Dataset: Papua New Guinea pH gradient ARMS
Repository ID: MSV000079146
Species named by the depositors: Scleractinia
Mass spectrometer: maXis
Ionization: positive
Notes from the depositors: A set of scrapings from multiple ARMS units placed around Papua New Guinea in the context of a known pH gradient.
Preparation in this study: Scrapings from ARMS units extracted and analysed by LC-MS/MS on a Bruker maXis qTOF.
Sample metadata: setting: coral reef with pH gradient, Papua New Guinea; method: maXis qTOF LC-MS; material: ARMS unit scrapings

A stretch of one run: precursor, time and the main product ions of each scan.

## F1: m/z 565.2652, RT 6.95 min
562.3925	74
562.2769	100
551.3072	81
548.3206	53
547.2552	84
503.1499	61
502.2436	63
491.2324	50
469.1989	60
468.0486	51
462.3439	66
452.2701	50
377.3662	60
367.7131	64
365.1530	50
363.1819	50
349.2693	61
316.0904	64
289.1546	70
278.1708	72
258.2338	70
250.0704	59
248.0572	54
226.9424	98
223.1478	80
158.9600	56
131.0902	64
107.9648	57

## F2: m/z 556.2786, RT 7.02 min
554.3967	17
553.2867	17
521.2388	19
517.2299	18
515.2161	24
383.0053	22
363.1940	19
354.1370	20
352.1510	17
352.1032	27
331.2209	20
307.0815	23
281.9683	17
277.1198	17
277.0995	16
276.1106	17
275.1126	100
196.9546	17
194.9572	18
177.0178	19
164.9824	30
163.9839	30
162.9864	100
120.9934	16
118.9979	19
118.0281	17
107.9902	58
102.9675	37

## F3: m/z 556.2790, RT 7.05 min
497.1883	44
495.3444	58
494.3498	44
487.2185	52
444.1281	44
421.2574	44
399.0587	48
397.1130	51
370.2688	53
361.2482	43
354.1643	44
353.9134	45
352.1440	43
350.8909	50
316.2760	43
275.1132	84
241.0590	45
220.9248	43
211.1030	45
195.1037	48
194.9592	45
173.1290	43
173.0766	60
164.9837	45
162.9879	62
109.1015	62
107.9973	100
102.9665	47

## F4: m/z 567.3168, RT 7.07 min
565.8154	55
565.3556	68
538.2524	55
523.3371	78
521.7948	55
510.1676	76
504.2512	59
499.2893	63
497.3612	65
493.3437	65
480.9217	54
477.3017	70
475.3384	61
423.1056	53
418.8629	64
403.2041	68
401.1725	59
399.2216	61
385.2141	63
345.2656	54
341.2354	74
341.1876	57
295.1627	74
239.1684	57
226.9470	59
220.9336	64
210.9180	55
207.0598	100

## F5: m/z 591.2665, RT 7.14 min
591.2672	14
589.4084	19
556.8010	14
541.3698	14
510.3252	53
509.3276	100
508.3854	16
507.3180	48
505.8532	13
485.9943	15
459.2069	13
441.2514	19
439.2934	14
439.2407	19
433.1457	14
430.2305	17
422.0998	14
414.2289	14
347.2548	13
338.6893	16
336.1558	14
319.2281	14
304.9197	14
299.9531	14
281.1113	13
254.0343	16
227.9584	15
158.9602	14

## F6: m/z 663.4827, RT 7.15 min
663.4734	100
661.8594	17
661.4874	21
661.4344	65
618.4156	18
534.2667	20
409.2255	16
404.9650	20
404.8969	21
391.2187	23
388.8639	19
383.2018	20
373.1952	19
367.8873	17
367.1891	20
360.1714	17
358.2440	18
353.2216	22
323.2589	16
315.1802	21
309.3353	15
304.9058	15
288.9248	38
281.1914	22
269.1226	17
236.9242	20
226.9499	21
196.1032	21

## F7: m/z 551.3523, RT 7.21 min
549.2589	32
548.5627	29
495.2391	28
493.3306	37
492.3101	53
492.0156	24
491.3145	100
483.1999	25
473.2898	40
467.1702	26
437.3001	26
437.2109	27
435.1078	24
419.1413	26
393.2923	27
352.3098	27
337.2081	33
329.2736	27
307.2775	26
291.2352	28
279.9218	28
262.9167	31
249.1889	30
220.9343	31
219.1129	27
181.0800	30
173.0248	30
135.0097	23

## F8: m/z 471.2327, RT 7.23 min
449.2437	19
391.2224	17
381.2487	17
359.0913	88
323.1159	18
315.1061	19
314.1742	18
313.0901	23
299.0818	16
269.1063	27
268.1083	54
267.0990	17
258.9012	19
247.0037	18
245.1461	19
244.2122	21
219.1303	16
219.0743	16
201.1266	18
182.9674	17
180.0956	16
173.0817	19
172.0850	100
129.9883	21
119.0101	36
111.1127	20
109.0975	18
97.9919	16

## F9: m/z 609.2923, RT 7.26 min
607.3047	53
566.2843	32
549.2479	42
473.3100	34
457.2167	40
409.1404	45
408.2230	47
405.1567	34
363.1344	43
357.8781	47
349.2558	62
322.2413	32
321.2371	59
311.2525	36
310.1404	100
293.2383	36
282.1396	31
270.8979	30
264.9820	30
252.1279	39
235.1382	36
226.9076	36
211.0625	34
200.9494	59
199.1441	36
173.0843	37
123.0360	41
111.0411	39

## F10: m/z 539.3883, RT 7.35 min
537.3503	12
536.3248	13
520.2283	13
480.3477	13
479.4091	9
479.3484	88
461.3382	11
401.2573	11
374.8713	10
343.1929	12
296.1803	9
292.2443	12
277.1710	9
259.2001	10
259.1643	100
246.1565	10
245.1589	16
244.1809	14
243.1747	12
226.9798	11
211.1437	9
205.0916	10
193.1656	9
179.1086	11
173.0768	11
153.1338	12
147.1280	14
142.9386	12

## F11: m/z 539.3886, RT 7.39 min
499.0998	17
483.3854	26
480.3444	29
479.3470	99
477.3568	19
469.2674	19
442.4910	24
419.1535	17
330.3109	18
321.2337	19
317.2014	17
304.1457	17
292.9019	46
286.0283	21
285.2311	18
277.1715	17
272.9171	21
260.1693	17
259.1651	100
252.8750	16
245.1713	19
243.1849	19
205.0094	18
200.9483	21
169.1177	20
161.1366	23
142.9436	19
140.1427	20

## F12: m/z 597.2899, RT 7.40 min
580.2678	16
579.2537	19
554.2998	25
553.2809	100
537.3595	34
522.2604	16
516.3102	18
513.3434	19
509.2841	16
503.2249	16
484.3763	14
483.3824	21
477.2989	13
477.2467	14
461.2015	16
451.1529	16
449.2864	15
343.1620	16
298.1982	13
297.1544	16
241.1153	14
229.0238	14
221.0408	13
207.0691	14
200.9548	21
147.0776	13
140.0767	16
138.1028	15

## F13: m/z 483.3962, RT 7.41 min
481.3558	64
481.3062	56
481.2551	49
481.2029	46
466.3965	75
465.3955	56
456.1084	46
442.2861	65
420.0948	44
395.2645	93
370.1476	76
355.2151	57
341.2220	71
324.8964	46
323.1952	57
311.2220	56
305.1880	47
297.2437	100
288.9270	60
210.9043	39
198.1127	56
194.9377	72
173.0773	56
171.0254	47
134.0173	57
121.0993	83
121.0686	62
97.0820	69

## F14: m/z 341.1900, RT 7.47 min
325.2114	41
269.1090	47
263.0868	40
258.0527	44
253.1116	39
251.0930	60
242.0796	38
241.0835	49
235.0618	40
233.0857	43
228.0722	49
223.0604	41
205.0479	79
202.0473	56
198.0505	40
175.0398	44
166.0274	43
165.0551	37
149.0896	47
147.1181	39
145.0284	37
143.0859	37
143.0018	73
141.0673	39
129.9925	100
111.9832	40
105.0672	63
104.9983	72

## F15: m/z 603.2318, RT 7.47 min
601.3874	9
600.4088	9
524.2889	30
523.2800	100
460.3027	9
449.2468	9
377.1978	10
377.1592	9
354.1154	10
348.1923	10
347.1927	18
277.1971	9
262.1289	9
220.1562	11
212.1394	9
211.1510	9
207.1399	10
201.1233	20
191.1459	8
177.1586	10
177.1348	11
175.1508	14
158.1087	9
136.1238	10
135.1156	9
121.1009	28
117.0660	11
115.0528	8

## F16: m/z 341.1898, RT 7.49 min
273.1159	62
272.1071	57
233.0837	54
197.0454	95
193.1205	57
193.0481	57
192.1454	52
189.0849	56
184.0355	75
183.0321	93
181.0788	57
181.0172	60
173.0641	55
166.0262	58
163.0435	59
159.0472	98
154.0185	62
146.9995	63
143.0117	72
135.1129	63
129.9920	100
129.0679	58
119.0846	52
119.0116	55
109.1011	66
107.0179	64
104.9966	51
98.9740	96

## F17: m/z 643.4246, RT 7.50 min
643.4161	7
641.4409	5
585.1777	6
532.2466	4
449.2624	5
428.7889	4
419.0082	5
406.1414	5
399.2761	5
377.2006	4
375.2010	5
371.1949	5
365.2830	6
360.1905	10
359.1955	12
357.1921	4
347.1886	6
343.1832	6
342.1789	24
341.1752	100
326.2063	5
310.1967	5
303.2281	7
290.2696	4
263.1700	5
238.2514	5
224.0558	6
216.9193	5

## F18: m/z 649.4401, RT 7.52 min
647.5119	13
620.2157	15
592.2909	13
534.3471	14
523.2736	15
521.0844	13
508.3113	14
478.1703	14
462.2635	15
453.1519	12
436.3144	16
427.1340	13
391.1772	15
371.1566	14
355.2277	14
348.2005	24
347.1912	100
341.2418	13
324.1956	19
323.1955	22
319.1840	16
317.1286	13
297.7326	14
226.9579	12
203.1402	14
192.0683	13
129.9831	16
110.1012	12

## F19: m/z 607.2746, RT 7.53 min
602.6872	35
589.2316	33
580.2654	47
579.2784	100
574.5870	50
547.3531	37
547.2371	78
529.1387	40
524.2939	60
523.2860	39
522.2621	31
461.1947	33
457.2114	33
449.2545	33
447.2698	35
347.8917	44
340.2758	35
336.9319	34
332.9786	37
332.2326	41
330.1934	33
325.2574	32
317.1803	39
308.1312	35
297.1789	38
200.9465	58
188.1472	42
169.0159	33

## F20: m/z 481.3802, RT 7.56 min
479.3680	24
479.2896	21
478.3144	20
463.3426	52
439.3166	21
439.1331	24
431.2820	21
424.1818	22
415.3135	20
397.1158	20
357.1697	28
347.1931	24
337.2134	28
330.2433	48
330.1245	24
329.2442	100
313.2563	43
306.1255	25
295.2174	21
271.9727	22
271.1462	30
247.0557	30
198.1142	24
193.9956	22
192.1072	24
191.1262	27
191.1006	98
111.1163	23

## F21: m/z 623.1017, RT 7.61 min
553.2789	15
545.1449	27
544.2020	14
543.1570	36
542.1750	20
539.2872	17
530.1933	19
462.2328	39
461.2310	100
459.2360	14
416.2845	17
391.6666	20
371.3073	16
369.2979	43
353.0527	16
350.8856	16
347.2506	18
347.1913	13
336.1626	23
306.9138	13
285.1731	15
282.2031	14
262.9223	20
260.9992	16
255.2153	17
243.1337	14
226.9499	17
113.1249	19

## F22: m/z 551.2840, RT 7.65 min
549.4451	15
549.3205	20
549.2514	100
535.3055	14
534.2641	60
533.2484	28
524.2568	22
523.2571	25
522.2546	24
521.2540	26
491.3120	14
479.2743	14
463.2031	14
462.2388	13
415.2737	12
415.2331	16
363.2023	19
355.2059	14
343.2380	14
337.1958	13
335.1778	17
327.1702	15
323.9365	16
291.1899	14
249.1722	15
204.1147	14
160.0137	13
128.0641	13

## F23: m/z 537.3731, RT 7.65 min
535.3166	19
522.4811	20
522.2264	19
509.2686	22
479.3448	23
478.3380	36
477.3300	100
357.2117	19
341.2866	19
338.2674	20
320.7261	24
299.3185	22
261.1903	22
261.0312	20
250.9093	24
232.1264	19
231.1320	57
219.0972	18
215.1705	18
212.1625	23
200.9521	31
197.1185	20
188.1311	19
167.0606	20
163.1404	21
161.0804	18
144.0851	19
129.9879	21

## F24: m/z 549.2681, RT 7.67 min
547.5003	54
546.4887	39
546.3957	43
534.2593	39
533.2888	39
533.2388	52
523.2488	58
522.2604	71
521.2575	100
453.7802	50
453.1826	38
451.3119	38
445.3617	41
439.3134	46
420.1916	40
413.2646	36
296.1797	50
288.9292	45
283.1667	40
279.2053	39
278.2318	38
278.1820	54
258.2253	43
250.1219	40
197.9774	42
175.1511	54
159.9659	36
139.0347	40

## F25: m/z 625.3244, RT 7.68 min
622.4595	47
606.2993	49
593.2275	46
566.2823	69
565.2789	73
561.2183	51
553.2676	61
552.2849	99
539.3748	46
529.2586	45
493.3359	100
467.1297	53
461.2273	63
460.2770	60
434.3385	46
365.1660	64
346.8945	48
288.9195	46
277.0214	50
273.1693	46
226.9459	61
217.1104	49
204.0267	45
200.9577	56
189.1671	49
187.1143	58
137.0192	44
119.0858	59

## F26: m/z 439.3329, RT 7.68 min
437.2321	100
410.2802	30
375.2831	28
368.2531	41
353.2470	30
351.2188	36
347.0502	28
335.1816	35
312.9505	32
257.2253	45
245.1910	42
225.1600	45
211.1434	44
209.9132	41
194.1901	28
183.0584	34
176.1508	34
173.0791	30
161.1310	30
159.1145	32
148.1167	41
147.1148	66
146.1060	39
143.0859	41
135.1167	30
134.1040	33
133.0990	30
121.0966	37

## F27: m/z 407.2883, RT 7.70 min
390.3134	80
369.2398	61
359.2428	69
301.1710	59
295.1468	100
290.6881	66
277.7114	61
276.2374	70
249.1664	59
231.1153	69
230.0606	90
229.1438	81
207.1174	95
183.1100	60
177.0848	61
171.1187	72
170.9912	69
165.0478	65
155.0286	92
147.1184	61
145.1049	61
142.0738	57
141.0675	66
137.0578	71
133.1015	71
122.1063	60
120.9129	65
105.0694	71

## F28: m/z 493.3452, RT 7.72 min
491.3109	47
485.2837	35
450.3324	41
433.2451	33
429.2691	39
365.2687	42
363.2525	34
361.1768	33
357.2126	36
353.1804	39
340.2013	81
317.1938	44
311.1942	39
299.1986	34
286.1523	32
265.2157	48
256.1481	35
238.1911	35
229.1469	43
228.1147	39
219.0035	36
214.9083	33
208.0751	35
190.1295	71
187.0729	100
176.1155	97
170.0193	38
108.0599	37

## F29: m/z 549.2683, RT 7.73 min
531.3358	16
521.2555	20
493.2649	22
443.2818	16
413.2331	17
333.1122	15
330.2029	17
329.1983	59
325.8224	19
311.1872	100
299.1947	44
294.1766	18
293.2625	15
293.1794	87
280.8478	16
277.1147	16
255.2124	15
247.0880	15
221.1529	15
213.0277	26
197.1330	18
185.1326	15
183.0453	15
167.0321	14
164.0814	16
147.1087	17
121.1012	17
119.0904	19

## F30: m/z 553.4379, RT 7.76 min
551.3630	9
551.2675	10
550.3537	9
506.2924	8
505.2182	9
503.7833	10
492.8234	8
467.3505	10
417.0940	9
384.7973	9
367.2161	12
349.2156	42
344.2022	8
343.1949	8
323.1053	10
309.1465	8
303.9789	9
301.1903	9
301.1609	8
300.2029	41
299.1956	100
265.1576	12
263.9308	11
255.2095	8
244.2185	9
239.0829	8
205.0805	10
158.9687	10

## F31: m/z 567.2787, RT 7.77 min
549.3004	44
549.2617	88
525.2738	50
524.2911	58
523.2765	100
503.5026	56
450.3166	46
435.1872	69
374.2021	52
373.2166	59
370.9904	44
365.2018	45
357.2435	56
311.1869	53
306.2738	50
293.1814	46
244.1255	54
226.9465	72
217.1261	67
208.1302	58
189.1625	45
184.1190	64
169.0997	47
158.9613	48
153.0874	46
149.0902	57
145.1028	48
143.0865	45

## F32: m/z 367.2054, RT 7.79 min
359.8390	52
349.1859	54
321.2045	51
311.1615	70
271.0882	60
267.0954	54
259.0912	74
239.0887	54
238.0804	50
227.0787	51
209.0476	75
203.1098	61
200.2411	52
199.0432	54
197.0295	50
194.1238	56
191.0415	100
181.0849	53
165.0605	50
161.1362	76
143.0861	50
131.0838	55
123.0074	53
119.0157	80
118.0696	56
117.0708	64
111.9827	51
98.9753	51

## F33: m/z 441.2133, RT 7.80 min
438.3426	7
422.3695	7
419.1363	12
379.3001	10
375.2223	7
374.2180	30
373.2101	100
370.1198	7
355.2366	7
339.2122	7
338.1875	8
327.2320	10
317.0873	7
301.2227	8
236.9149	9
232.0814	7
214.2057	8
197.1888	13
185.1353	9
181.0421	8
177.0821	8
171.1187	10
169.0966	10
155.1029	9
145.1000	7
131.0864	10
110.1037	7
107.0842	10

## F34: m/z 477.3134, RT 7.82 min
475.3203	76
475.2004	65
472.2808	63
462.1844	51
461.3205	48
457.3111	48
451.1649	65
448.3539	63
443.2568	35
443.0054	61
441.7747	59
437.2935	65
409.2812	76
397.2643	47
373.2164	47
367.1891	100
367.1586	59
359.2505	76
357.2051	44
347.1956	68
339.2133	41
323.1409	75
243.0627	52
223.1077	64
200.1315	65
179.0634	51
171.9581	79
107.0822	56

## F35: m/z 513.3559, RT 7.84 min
511.5592	82
511.3336	50
510.5591	74
507.3098	39
471.1662	56
464.3525	57
384.2863	61
371.2164	42
335.1500	40
313.1523	49
305.1461	51
300.1810	59
285.1201	66
265.1188	57
259.1417	41
255.1747	56
253.1568	51
243.1033	43
238.9569	45
238.9107	41
226.8843	41
192.0336	45
181.0479	100
161.0630	63
158.9637	43
135.0074	48
123.1158	47
121.0992	50

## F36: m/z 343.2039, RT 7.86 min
321.0977	49
294.1323	53
287.2340	47
283.0969	50
267.8768	50
263.0899	54
253.1228	55
252.0935	59
230.0714	56
224.0718	48
215.1039	52
212.0702	56
193.0551	77
187.0412	48
185.1386	52
183.0453	54
177.1247	55
165.0202	49
153.0230	53
151.0439	50
150.9987	54
135.1136	47
131.0865	50
121.0979	60
119.0843	100
115.0125	53
105.0685	51
105.0007	63

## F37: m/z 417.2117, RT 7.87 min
417.2155	18
415.3112	11
414.3262	17
414.2735	14
399.3336	15
384.3403	16
373.1817	13
357.1449	14
351.2235	11
350.2765	20
350.2142	15
349.2106	100
345.2698	16
344.3570	10
343.1891	16
337.1747	21
331.2587	11
329.2188	15
326.7463	12
279.1893	17
260.1515	13
259.0548	16
235.0867	15
225.0441	10
201.1265	11
150.1269	17
145.1025	11
91.0584	21

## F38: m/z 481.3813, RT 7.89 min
479.4136	30
479.3473	100
476.0467	32
463.3593	36
448.2991	37
447.2757	35
416.2811	38
411.2491	30
395.2834	35
356.2165	33
351.2307	35
347.1909	35
346.1765	36
345.2477	30
327.2369	32
314.1564	38
297.1161	39
290.2100	35
245.1865	32
227.1148	32
219.1803	41
191.1738	36
176.1089	34
176.0323	31
163.1549	37
151.0721	37
145.0977	42
123.1134	31

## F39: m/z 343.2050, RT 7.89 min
323.8675	72
278.1494	58
269.1356	62
245.0808	65
223.1403	66
207.1117	71
205.0497	100
195.0651	57
193.1174	75
181.0502	60
175.1093	63
174.1415	59
173.0559	59
165.0215	80
159.0422	60
146.0414	66
135.1043	61
133.9939	58
133.0985	68
130.9908	66
129.0700	66
125.0844	57
125.0220	73
123.1134	62
114.9784	57
110.9763	60
108.0296	64
107.0871	69

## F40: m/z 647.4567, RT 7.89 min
647.4509	4
521.2615	5
515.2404	3
362.2084	12
361.2047	29
349.2162	5
346.2401	4
345.2341	11
344.3016	3
344.1984	20
343.6968	3
343.1928	100
328.2196	3
327.2180	6
259.2278	3
174.0785	3
121.0969	3

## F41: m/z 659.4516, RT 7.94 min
459.2556	19
396.2326	17
383.2695	27
357.1177	19
355.2382	18
345.2194	19
329.2157	29
325.2098	33
320.2114	19
291.1763	18
289.1910	20
287.1931	25
275.1776	23
273.1635	19
265.1891	20
254.1574	24
239.1744	18
225.1319	25
211.1144	19
209.1339	20
193.1016	18
189.1288	17
183.0638	18
173.1345	26
161.0944	20
157.1013	28
149.0944	38
109.1004	100

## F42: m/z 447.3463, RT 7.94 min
445.3406	9
429.3053	9
389.3262	8
377.2131	9
368.1575	13
359.1855	8
339.1685	14
319.1868	16
303.2185	9
299.1876	10
278.1255	8
275.1331	12
251.0607	11
245.1049	11
229.1855	9
226.1047	11
223.0358	7
217.1192	10
210.1151	11
203.1350	8
184.1100	12
181.0953	12
172.1398	17
171.1355	100
158.9631	11
137.0192	11
134.0282	8
130.0923	11

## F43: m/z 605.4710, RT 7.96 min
603.4214	4
603.2214	4
591.2613	3
546.4749	4
531.2388	4
526.3466	3
526.1776	3
501.2170	4
452.2895	4
403.2802	3
395.7183	5
359.2198	4
343.2217	4
341.2036	4
339.2275	4
338.2056	4
337.2043	14
327.2160	8
326.2153	33
325.2099	100
319.1959	7
317.1970	3
288.9193	3
234.1536	3
162.9424	3
161.1311	4
147.1182	3
133.1083	4

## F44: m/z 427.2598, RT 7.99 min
425.3517	9
425.2843	100
425.2277	11
393.2419	20
385.2131	10
379.1863	11
367.2981	9
365.2717	9
349.2738	9
347.2200	10
302.1413	9
282.1756	11
276.2760	11
229.0495	13
220.9266	13
215.0913	14
209.1263	11
199.0537	10
194.1591	9
192.0435	9
191.1757	10
189.0152	13
168.9330	12
166.9908	9
153.1184	11
153.0494	9
134.1086	10
107.0859	10

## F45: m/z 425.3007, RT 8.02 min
423.3295	65
411.4248	33
397.7108	47
394.2376	47
393.2353	35
381.3440	53
351.1657	47
349.2551	43
348.2144	38
347.1957	100
340.2425	34
336.1981	32
315.1222	39
313.1962	44
268.9026	38
248.1642	35
221.2229	50
220.9257	46
207.0907	53
205.1535	58
199.1323	50
198.8936	53
190.0052	49
189.0123	57
171.0034	46
160.8982	47
127.1107	53
124.8955	52

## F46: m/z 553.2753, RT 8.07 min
551.2561	100
550.3707	51
482.2755	62
470.2707	49
447.2285	56
420.1787	46
419.1932	52
406.1826	48
404.1916	83
381.1390	44
377.3253	48
357.2043	48
350.8816	57
349.2166	55
329.1965	48
289.1593	66
268.9098	45
264.9300	58
262.9171	61
249.1503	59
224.9182	46
218.1909	49
174.9352	54
161.0931	57
158.9607	46
155.0653	62
151.1036	62
129.9868	44

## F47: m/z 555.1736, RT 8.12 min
553.2319	9
553.1462	12
490.2231	10
475.2335	9
474.2341	26
473.2321	55
437.8046	9
435.8189	8
429.2392	15
391.2293	12
391.1416	11
305.1763	9
301.0875	9
295.2010	9
279.2053	9
272.2096	9
257.2380	11
255.2119	11
219.0252	30
218.0135	23
217.0077	100
216.1805	8
212.1481	10
173.1316	9
163.1456	9
161.1284	13
159.1188	9
123.0536	10

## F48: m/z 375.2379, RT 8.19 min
375.2365	53
373.2152	18
363.1808	28
362.1910	23
361.6715	23
358.2204	23
357.2003	31
349.2334	20
347.2353	14
347.1574	31
329.2432	24
313.2018	26
311.1362	21
305.1448	20
295.1939	25
274.1502	26
255.2309	35
210.1380	41
197.1213	31
182.9991	26
182.0945	100
176.0635	29
170.0188	24
163.9599	26
135.1248	26
128.0596	18
113.0782	24
105.0666	39

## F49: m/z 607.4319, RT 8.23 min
605.4551	15
604.5273	15
556.4624	16
548.2955	14
548.2429	13
531.2435	13
516.3566	23
515.3470	100
469.2274	13
450.2940	13
401.2405	16
393.2952	14
388.2451	22
375.2063	14
370.1311	16
351.2290	20
349.2154	22
321.2864	13
321.1829	12
320.8941	13
308.1879	14
295.6939	13
294.1661	15
245.1507	13
226.9475	17
210.0432	16
203.0927	12
200.9491	40

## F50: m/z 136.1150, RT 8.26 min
134.0916	13
122.1126	4
122.0939	13
121.0867	100
120.1010	16
120.0764	11
108.0727	12
107.0675	13
106.0630	27
95.0898	12
93.0650	10

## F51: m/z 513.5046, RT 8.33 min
510.5661	46
471.3718	21
401.1124	20
366.2011	20
306.1505	21
275.2600	26
269.2982	19
259.1183	20
258.2518	23
257.2450	100
239.2357	67
237.2178	18
237.1014	18
223.1814	20
221.0784	19
205.1710	17
187.1633	39
158.9649	19
151.1573	20
149.1333	21
139.1074	17
137.1313	17
126.0966	17
125.8375	18
123.1122	20
109.1009	20
103.0796	18
95.0860	19
